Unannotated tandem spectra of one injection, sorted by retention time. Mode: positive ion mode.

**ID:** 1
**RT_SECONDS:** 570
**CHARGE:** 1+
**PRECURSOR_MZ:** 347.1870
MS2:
108.0986;255
220.1136;171
233.0925;132
249.1393;150
257.1164;155
279.1980;187
288.9977;193
311.2031;210
329.1924;999
330.2423;355
//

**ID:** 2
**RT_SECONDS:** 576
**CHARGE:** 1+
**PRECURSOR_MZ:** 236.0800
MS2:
95.0819;347
124.0878;879
158.0029;825
162.8800;365
193.0208;517
194.0259;932
218.1528;447
219.0516;999
219.1767;502
236.0840;603
//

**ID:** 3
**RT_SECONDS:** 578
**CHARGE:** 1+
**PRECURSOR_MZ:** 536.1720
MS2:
149.0463;411
167.0570;167
221.0865;85
223.0659;118
281.0536;445
299.0647;999
341.0205;74
344.9800;199
359.0316;172
415.0406;483
//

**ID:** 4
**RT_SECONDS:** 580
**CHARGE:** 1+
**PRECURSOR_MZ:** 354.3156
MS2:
103.0764;999
201.8156;53
208.2629;52
241.1279;49
241.1374;51
263.1112;56
285.0130;454
317.0934;51
//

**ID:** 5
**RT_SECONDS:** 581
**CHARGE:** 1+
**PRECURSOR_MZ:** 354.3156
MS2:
103.0893;999
175.1759;632
266.9693;545
268.9380;112
285.0646;69
295.0696;48
298.1513;84
309.1920;256
336.2574;237
337.3140;502
//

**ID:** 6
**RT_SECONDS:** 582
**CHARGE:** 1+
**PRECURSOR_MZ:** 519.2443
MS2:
351.3038;150
449.2115;622
459.0985;279
462.4565;181
475.2593;192
500.4784;164
501.3726;999
502.2765;250
503.3297;187
511.0977;367
//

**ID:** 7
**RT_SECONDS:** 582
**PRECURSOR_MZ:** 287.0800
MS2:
98.9853;41
125.0014;77
160.9781;80
177.0694;999
222.9708;67
224.9678;111
244.2659;167
245.2695;78
269.1924;90
287.0841;878
//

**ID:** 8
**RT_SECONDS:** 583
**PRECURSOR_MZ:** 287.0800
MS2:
177.0481;874
203.0363;91
224.9846;93
227.2587;104
241.1271;173
244.3061;504
245.3008;459
251.0405;92
259.2866;204
269.1186;999
//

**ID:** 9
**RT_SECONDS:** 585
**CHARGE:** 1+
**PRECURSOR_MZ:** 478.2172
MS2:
266.2739;93
376.2576;93
415.1261;210
433.1823;139
452.3492;95
459.6664;75
460.2864;527
461.1830;999
462.3582;80
469.5629;543
//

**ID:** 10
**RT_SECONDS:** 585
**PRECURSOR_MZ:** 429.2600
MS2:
98.9852;999
149.0463;113
167.0571;66
208.9551;207
219.1398;125
225.0457;40
324.9863;28
341.0214;119
359.0319;371
361.9669;29
//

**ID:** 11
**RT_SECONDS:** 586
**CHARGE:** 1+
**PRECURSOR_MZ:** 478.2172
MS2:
391.2236;89
396.3001;83
415.3518;136
432.4462;105
433.4454;205
443.9417;78
450.0835;262
460.2067;377
461.2043;999
469.7092;275
//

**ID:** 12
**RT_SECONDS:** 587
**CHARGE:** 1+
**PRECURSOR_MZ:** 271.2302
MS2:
197.2310;59
211.1949;100
218.2340;47
221.1335;77
236.1494;210
239.1310;999
244.2171;47
253.1921;277
254.1420;751
257.2340;52
//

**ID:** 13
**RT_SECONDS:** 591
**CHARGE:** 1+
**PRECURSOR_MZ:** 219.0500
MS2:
84.9909;22
119.0862;37
120.1164;44
137.1136;41
140.9863;999
163.2025;207
175.2208;53
178.0734;76
191.1924;76
201.0997;273
//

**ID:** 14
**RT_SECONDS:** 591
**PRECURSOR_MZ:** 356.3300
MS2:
104.1160;138
108.0458;172
116.8503;136
219.7780;135
232.2092;146
242.2692;149
285.0132;469
286.0123;999
287.0111;436
332.9137;177
//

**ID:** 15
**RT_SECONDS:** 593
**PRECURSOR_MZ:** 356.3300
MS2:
255.1385;269
256.0829;284
267.9874;650
268.9950;549
296.1233;289
311.1562;460
320.1807;225
338.2254;999
339.1877;969
340.3112;251
//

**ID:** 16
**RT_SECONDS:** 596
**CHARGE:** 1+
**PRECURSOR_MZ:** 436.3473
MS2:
212.7677;55
228.9865;68
323.9827;49
324.9463;363
327.0898;49
373.2730;67
391.2369;999
418.4998;181
419.3244;60
428.3431;56
//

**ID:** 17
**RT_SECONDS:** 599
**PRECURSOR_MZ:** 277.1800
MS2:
135.1185;7
137.0611;6
165.0564;82
193.1242;21
221.1197;576
249.1874;10
259.2086;6
277.1827;999
//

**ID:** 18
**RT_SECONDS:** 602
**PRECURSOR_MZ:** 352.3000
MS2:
165.0333;453
282.2366;270
289.2446;291
292.2181;224
293.0430;516
294.2428;540
295.2809;189
307.1660;712
334.3146;999
335.3069;964
//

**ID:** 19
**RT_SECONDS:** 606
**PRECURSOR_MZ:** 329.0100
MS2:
99.1111;16
174.9582;120
176.9839;55
187.2083;63
250.9626;507
252.9435;999
253.8057;29
268.1937;86
269.0963;49
311.2497;91
//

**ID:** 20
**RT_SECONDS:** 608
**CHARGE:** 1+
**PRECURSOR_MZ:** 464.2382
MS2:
258.0276;173
380.0546;181
405.1975;339
419.3335;671
421.1758;298
429.2187;175
435.2367;290
446.2908;405
447.1786;999
455.6751;646
//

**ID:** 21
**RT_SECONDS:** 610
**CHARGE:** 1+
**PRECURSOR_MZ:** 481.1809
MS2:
195.0434;300
331.1337;360
369.1859;157
377.0949;214
387.1968;316
395.1056;999
425.1163;620
433.1584;222
451.1688;598
481.1795;552
//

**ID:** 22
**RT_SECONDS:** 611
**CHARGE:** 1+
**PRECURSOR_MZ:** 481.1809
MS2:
387.2278;51
395.0447;264
421.1528;20
425.1721;614
426.0259;22
433.1956;15
451.1412;999
452.1607;47
453.2613;17
463.3690;51
//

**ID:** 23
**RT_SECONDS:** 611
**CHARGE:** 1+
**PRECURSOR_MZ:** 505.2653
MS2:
90.0250;39
108.0454;304
111.9101;34
153.8918;35
353.1911;76
413.1808;37
447.2100;999
485.4320;36
487.3227;65
505.2686;106
//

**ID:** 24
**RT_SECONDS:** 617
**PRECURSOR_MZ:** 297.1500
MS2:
221.1111;205
237.1449;33
243.2755;36
244.1625;37
261.1344;96
262.1781;119
278.2437;31
279.1880;865
280.2071;999
281.0149;107
//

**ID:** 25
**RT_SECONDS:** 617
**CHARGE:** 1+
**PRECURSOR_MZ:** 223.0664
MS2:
95.0870;15
106.9055;22
109.1025;17
164.9594;415
182.9705;42
205.1604;16
205.1974;27
207.0342;157
209.0137;106
223.0660;999
//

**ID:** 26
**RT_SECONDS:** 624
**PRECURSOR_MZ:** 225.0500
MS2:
97.1156;69
105.1159;76
165.1983;92
169.1191;275
189.2327;296
193.1496;178
197.2141;163
207.1454;999
208.1988;152
209.1859;266
//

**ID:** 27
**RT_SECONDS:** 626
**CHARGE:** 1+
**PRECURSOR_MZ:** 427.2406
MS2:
355.2903;221
369.3482;198
382.0222;170
392.1317;197
395.2416;165
409.2936;806
410.3838;999
418.3879;190
419.3497;197
427.2360;213
//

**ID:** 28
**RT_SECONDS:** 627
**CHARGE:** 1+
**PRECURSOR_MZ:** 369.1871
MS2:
175.0172;50
227.0490;32
257.0601;173
313.1232;999
327.0816;666
369.1851;57
//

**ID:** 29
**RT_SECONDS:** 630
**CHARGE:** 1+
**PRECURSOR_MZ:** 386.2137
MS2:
323.2661;50
326.2312;57
331.3353;66
341.2091;84
342.3740;50
343.1473;33
344.2439;29
368.2177;121
369.1835;999
377.6875;30
//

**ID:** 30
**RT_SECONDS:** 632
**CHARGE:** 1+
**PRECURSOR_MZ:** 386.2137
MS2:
267.7036;20
274.0836;22
296.2702;21
323.0485;80
330.2384;28
331.2744;35
341.2812;136
351.2315;64
368.2785;196
369.2175;999
//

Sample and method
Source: Mus musculus
Acquired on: LTQ Orbitrap Velos
Preparation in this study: Lipid extraction from about 2x10^5 dendritic cells; LC-MS in positive ion mode on an LTQ Orbitrap Velos.
Run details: time: 4 h; method: lipidomics, positive mode, LTQ Orbitrap Velos; material: dendritic cells; treatment: West Nile virus wild type (WNV-NY)
Data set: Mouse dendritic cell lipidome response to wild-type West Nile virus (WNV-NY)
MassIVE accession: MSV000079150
